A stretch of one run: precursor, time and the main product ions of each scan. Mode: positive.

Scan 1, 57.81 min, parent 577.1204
203.258 = 6
221.050 = 75
239.123 = 5
247.309 = 4
265.306 = 8
267.000 = 3
280.084 = 3
281.073 = 59
303.183 = 7
313.178 = 5
321.298 = 4
336.341 = 4
338.268 = 6
341.176 = 4
355.043 = 91
415.051 = 100
465.434 = 4
489.144 = 27
534.299 = 5
535.596 = 13
558.541 = 5
559.600 = 12

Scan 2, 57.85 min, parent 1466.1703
719.637 = 3
720.599 = 94
721.678 = 5
734.652 = 13
745.959 = 5
746.612 = 100
747.596 = 11
748.616 = 4
760.641 = 15
903.671 = 9
929.604 = 8
1407.130 = 6

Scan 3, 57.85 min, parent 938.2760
124.998 = 3
184.071 = 100
225.039 = 3
237.077 = 18
281.049 = 5
285.007 = 12
288.134 = 19
299.059 = 11
341.012 = 8
350.763 = 3
355.067 = 28
359.026 = 15
613.904 = 3

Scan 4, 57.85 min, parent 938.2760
267.014 = 5
281.021 = 9
288.079 = 5
324.958 = 3
340.914 = 15
355.025 = 51
371.047 = 16
429.029 = 100
445.099 = 16
503.167 = 13
519.117 = 6
577.011 = 4
651.063 = 6
889.074 = 62
903.193 = 28

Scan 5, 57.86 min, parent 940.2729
267.025 = 5
281.070 = 4
282.043 = 4
283.105 = 4
288.175 = 3
341.128 = 9
342.001 = 10
355.116 = 29
356.032 = 23
357.125 = 19
371.120 = 10
372.156 = 7
373.163 = 8
429.182 = 38
430.061 = 39
431.115 = 46
445.196 = 8
446.228 = 5
447.199 = 3
504.135 = 6
505.130 = 4
520.246 = 4
521.229 = 8
653.194 = 6
669.341 = 3
875.162 = 4
891.111 = 100
905.341 = 30

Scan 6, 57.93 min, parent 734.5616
184.010 = 100
294.278 = 19

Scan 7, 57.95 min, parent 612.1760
149.043 = 22
150.044 = 4
151.040 = 6
167.054 = 7
221.082 = 29
222.084 = 4
223.078 = 11
239.093 = 20
240.094 = 5
241.089 = 5
281.049 = 10
283.046 = 8
285.008 = 34
286.007 = 11
287.005 = 24
299.059 = 18
300.058 = 8
301.056 = 14
346.971 = 4
355.067 = 67
356.068 = 41
357.065 = 100
400.984 = 4
401.987 = 4
402.980 = 12
417.029 = 12
419.994 = 3
420.990 = 12

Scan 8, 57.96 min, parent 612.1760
221.008 = 5
281.070 = 3
282.972 = 5
355.013 = 54
355.998 = 36
357.002 = 100
373.137 = 6
579.178 = 9
594.975 = 7

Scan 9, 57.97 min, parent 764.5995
184.027 = 100
185.046 = 27
186.027 = 10

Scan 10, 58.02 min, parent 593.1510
181.155 = 5
183.946 = 10
245.119 = 8
262.310 = 4
265.245 = 5
266.327 = 6
282.353 = 6
293.184 = 7
310.385 = 5
313.259 = 9
328.024 = 4
336.304 = 7
355.108 = 8
380.246 = 4
417.396 = 4
465.325 = 4
467.477 = 3
501.374 = 4
509.454 = 5
534.456 = 19
535.521 = 5
545.632 = 4
557.603 = 14
569.009 = 4
574.651 = 44
575.594 = 100
576.427 = 5
583.687 = 10

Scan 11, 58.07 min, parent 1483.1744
719.528 = 8
720.664 = 80
721.709 = 100
734.606 = 16
735.754 = 9
762.726 = 50
763.631 = 41
764.685 = 5
776.636 = 5
777.730 = 15
806.797 = 7
903.666 = 4
904.840 = 11
946.840 = 4
1424.137 = 5

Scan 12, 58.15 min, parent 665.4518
184.072 = 8
439.200 = 5
440.203 = 17
441.207 = 13
495.262 = 12
496.266 = 77
497.269 = 100
552.327 = 22
553.330 = 52
609.393 = 9

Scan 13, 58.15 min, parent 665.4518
552.322 = 6
553.280 = 15
608.400 = 23
609.372 = 100

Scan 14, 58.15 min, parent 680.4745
91.124 = 4
108.142 = 4
134.881 = 4
168.144 = 4
184.072 = 100
185.075 = 18
220.150 = 4
333.381 = 4
334.756 = 4
342.970 = 4
459.460 = 4
481.520 = 4
542.769 = 4
568.312 = 5
599.468 = 4
624.373 = 5
639.907 = 4
644.590 = 12

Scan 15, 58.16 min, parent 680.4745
184.037 = 49
185.193 = 13
186.081 = 7
366.358 = 4
503.367 = 3
538.750 = 6
539.532 = 13
568.291 = 4
621.432 = 5
622.300 = 4
623.418 = 9
624.443 = 33
644.720 = 33
645.568 = 4
662.632 = 100
663.496 = 45
664.437 = 3

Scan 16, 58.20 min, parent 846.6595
184.049 = 22
661.656 = 14
663.627 = 5
687.801 = 3
705.671 = 100
786.593 = 8
787.538 = 18
788.638 = 64
828.569 = 10

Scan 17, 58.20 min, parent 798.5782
184.072 = 100
185.075 = 13
186.076 = 4
656.561 = 4
657.567 = 35

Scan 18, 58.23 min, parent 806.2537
184.072 = 30
237.077 = 100
238.078 = 24
239.074 = 25
311.094 = 5

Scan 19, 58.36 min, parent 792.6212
124.999 = 6
184.072 = 100
185.075 = 36
186.076 = 38
187.080 = 7

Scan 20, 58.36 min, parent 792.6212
184.012 = 100
185.013 = 40
186.033 = 44
187.034 = 9
187.998 = 3
637.681 = 3
651.574 = 26
733.542 = 4
749.506 = 5

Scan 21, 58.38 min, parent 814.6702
124.999 = 4
184.072 = 100
185.075 = 14
186.076 = 10

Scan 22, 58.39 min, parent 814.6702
184.044 = 100
185.027 = 24
186.031 = 17
673.594 = 30
796.685 = 16

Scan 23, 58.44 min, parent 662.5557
313.239 = 9
314.245 = 16
315.235 = 7
339.117 = 3
340.245 = 5
388.233 = 7
389.264 = 8
627.491 = 16
644.774 = 6
645.556 = 100

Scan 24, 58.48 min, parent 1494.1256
605.630 = 23
606.605 = 32
607.595 = 7
706.509 = 49
720.712 = 11
732.644 = 7
734.624 = 5
746.555 = 18
747.546 = 12
748.763 = 6
760.728 = 10
762.793 = 9
788.693 = 100
790.367 = 4
802.700 = 10
859.461 = 3
971.612 = 6
1434.964 = 3

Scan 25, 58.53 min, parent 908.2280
99.004 = 6
147.067 = 5
149.044 = 17
166.812 = 6
184.072 = 23
206.165 = 6
223.060 = 9
225.041 = 9
235.167 = 7
241.883 = 5
281.049 = 17
285.008 = 51
299.059 = 30
341.016 = 15
355.067 = 100
356.835 = 6
357.741 = 6
359.026 = 43
423.252 = 7
439.876 = 6
444.095 = 6
452.364 = 6
603.995 = 6
678.557 = 8

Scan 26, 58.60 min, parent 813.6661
184.003 = 100
184.986 = 28
185.996 = 9
795.674 = 26

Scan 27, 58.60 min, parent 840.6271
184.010 = 100
185.001 = 29
185.981 = 8
655.555 = 39
699.668 = 6

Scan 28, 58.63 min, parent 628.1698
95.085 = 5
149.043 = 9
209.046 = 16
211.026 = 11
223.062 = 39
225.041 = 16
227.020 = 17
252.267 = 10
253.054 = 9
254.996 = 5
262.251 = 21
264.266 = 100
267.034 = 6
267.070 = 11
269.012 = 21
281.048 = 5
282.277 = 20
283.028 = 22
285.007 = 15
285.044 = 9
299.059 = 8
327.036 = 14
341.051 = 9
342.994 = 8
344.976 = 9
359.026 = 10
401.016 = 9
610.587 = 63

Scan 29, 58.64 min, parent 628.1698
192.993 = 5
206.983 = 9
252.984 = 23
262.193 = 8
264.219 = 26
266.939 = 21
281.030 = 4
313.069 = 8
326.994 = 23
341.130 = 20
355.072 = 4
387.037 = 9
401.013 = 14
414.968 = 8
461.068 = 3
475.091 = 4
598.577 = 7
609.562 = 5
610.599 = 100

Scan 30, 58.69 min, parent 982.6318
374.246 = 5
605.707 = 15
700.587 = 4
724.716 = 6
788.666 = 100
799.737 = 3
888.583 = 4
922.902 = 14
954.999 = 3

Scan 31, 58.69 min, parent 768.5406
95.085 = 4
97.101 = 4
109.101 = 3
120.965 = 55
145.997 = 4
164.007 = 84
184.072 = 100
185.075 = 6
265.251 = 5
341.302 = 10
441.235 = 8
605.546 = 72
627.527 = 73
725.503 = 10

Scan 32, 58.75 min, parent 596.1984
149.044 = 26
167.054 = 10
184.071 = 3
207.031 = 3
207.067 = 4
209.009 = 6
211.025 = 3
221.083 = 68
223.062 = 50
225.041 = 100
227.020 = 9
239.093 = 45
281.049 = 16
281.084 = 5
283.028 = 9
285.008 = 9
285.042 = 3
295.100 = 5
299.059 = 30
341.017 = 12
344.974 = 5
355.068 = 13
359.026 = 28
415.033 = 4

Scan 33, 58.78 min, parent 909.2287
266.959 = 33
281.024 = 55
281.983 = 22
283.108 = 26
341.003 = 45
342.007 = 49
343.109 = 41
355.086 = 86
356.001 = 32
357.036 = 45
371.102 = 79
372.061 = 42
373.094 = 69
429.150 = 56
430.161 = 36
431.092 = 55
445.158 = 68
446.104 = 51
447.152 = 100
505.188 = 22
521.164 = 27
552.415 = 20
554.404 = 26
727.605 = 18
760.649 = 21
790.676 = 20
850.620 = 61
851.660 = 61

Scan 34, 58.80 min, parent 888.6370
183.970 = 100
550.249 = 3
578.528 = 4
705.583 = 3
827.649 = 3
828.611 = 12
829.536 = 17
870.587 = 11

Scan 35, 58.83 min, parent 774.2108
184.072 = 100
185.075 = 11
237.077 = 65
311.095 = 4
650.579 = 11

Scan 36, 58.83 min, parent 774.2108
184.004 = 58
185.031 = 6
207.023 = 7
237.028 = 100
266.991 = 4
311.060 = 16
355.045 = 19
371.148 = 21
385.058 = 7
429.102 = 8
459.178 = 5
605.585 = 8
631.540 = 8
632.606 = 79
633.656 = 26
650.585 = 37
731.494 = 8

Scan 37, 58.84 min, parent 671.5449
215.160 = 3
295.256 = 3
296.195 = 6
297.201 = 5
313.237 = 16
314.250 = 24
315.234 = 16
339.289 = 18
340.276 = 30
341.319 = 19
371.247 = 4
387.296 = 11
388.268 = 26
389.288 = 21
579.613 = 7
653.584 = 100

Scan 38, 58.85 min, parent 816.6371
184.001 = 100
184.981 = 25
185.968 = 12
675.589 = 36
757.424 = 8
773.505 = 5

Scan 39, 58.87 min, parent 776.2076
184.072 = 30
185.075 = 3
237.077 = 100
238.078 = 26
239.074 = 26
311.095 = 4
651.585 = 7

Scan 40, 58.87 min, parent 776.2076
184.050 = 16
207.034 = 9
237.033 = 100
237.994 = 40
239.104 = 38
311.051 = 13
312.010 = 7
313.109 = 8
355.022 = 12
356.147 = 8
357.076 = 12
371.036 = 14
372.058 = 10
373.068 = 13
385.231 = 19
387.048 = 11
392.229 = 46
429.143 = 4
431.043 = 8
459.162 = 6
461.229 = 6
634.674 = 4
635.681 = 6
651.603 = 19
652.715 = 10
732.539 = 5
733.648 = 11
758.641 = 7

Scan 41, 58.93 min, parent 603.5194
135.102 = 7
149.012 = 7
245.157 = 8
246.184 = 10
247.294 = 10
263.281 = 16
264.198 = 21
265.169 = 25
266.182 = 22
267.206 = 8
319.202 = 16
320.216 = 29
321.245 = 19
337.234 = 10
338.278 = 9
339.243 = 14
340.260 = 17
341.346 = 11
505.449 = 10
510.520 = 15
511.549 = 33
528.435 = 40
529.488 = 90
545.539 = 9
546.633 = 52
547.490 = 100
584.540 = 15
585.558 = 52

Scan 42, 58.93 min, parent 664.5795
551.346 = 4
552.283 = 13
607.403 = 13
608.380 = 100

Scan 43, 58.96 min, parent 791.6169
184.072 = 100
185.075 = 33
186.076 = 23

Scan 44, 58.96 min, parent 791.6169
184.022 = 100
185.005 = 40
185.991 = 27
187.026 = 4
262.210 = 6
263.254 = 3
610.654 = 5
611.679 = 16
629.627 = 4

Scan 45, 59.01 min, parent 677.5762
184.033 = 34
313.295 = 4
351.175 = 5
364.348 = 10
365.294 = 13
379.360 = 17
380.282 = 21
381.356 = 5
382.326 = 5
397.384 = 4
488.354 = 5
489.460 = 4
490.452 = 7
600.612 = 15
618.418 = 3
642.553 = 12
659.564 = 14
660.568 = 100
677.576 = 54

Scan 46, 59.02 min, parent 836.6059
183.996 = 37
651.531 = 33
653.526 = 17
695.641 = 6
776.701 = 11
777.537 = 100
793.533 = 6
818.539 = 6

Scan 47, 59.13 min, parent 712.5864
337.290 = 9
415.311 = 11
677.603 = 13
695.565 = 100
696.429 = 4

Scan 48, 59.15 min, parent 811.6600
184.057 = 100
185.040 = 13
752.592 = 6
753.521 = 6
794.684 = 18

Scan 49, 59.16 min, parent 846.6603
184.065 = 10
661.621 = 62
704.657 = 4
705.580 = 100
706.478 = 5
787.509 = 12
788.677 = 49
802.976 = 7
803.659 = 12
828.812 = 4

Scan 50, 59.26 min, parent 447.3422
85.068 = 20
99.115 = 17
141.081 = 78
148.940 = 5
289.111 = 100
307.156 = 34
429.385 = 4
431.180 = 5

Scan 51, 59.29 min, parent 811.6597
184.007 = 100
751.667 = 5
752.552 = 15
793.663 = 19

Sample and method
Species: Mus musculus
Material: lung
Strain: C57BL/6J
Method: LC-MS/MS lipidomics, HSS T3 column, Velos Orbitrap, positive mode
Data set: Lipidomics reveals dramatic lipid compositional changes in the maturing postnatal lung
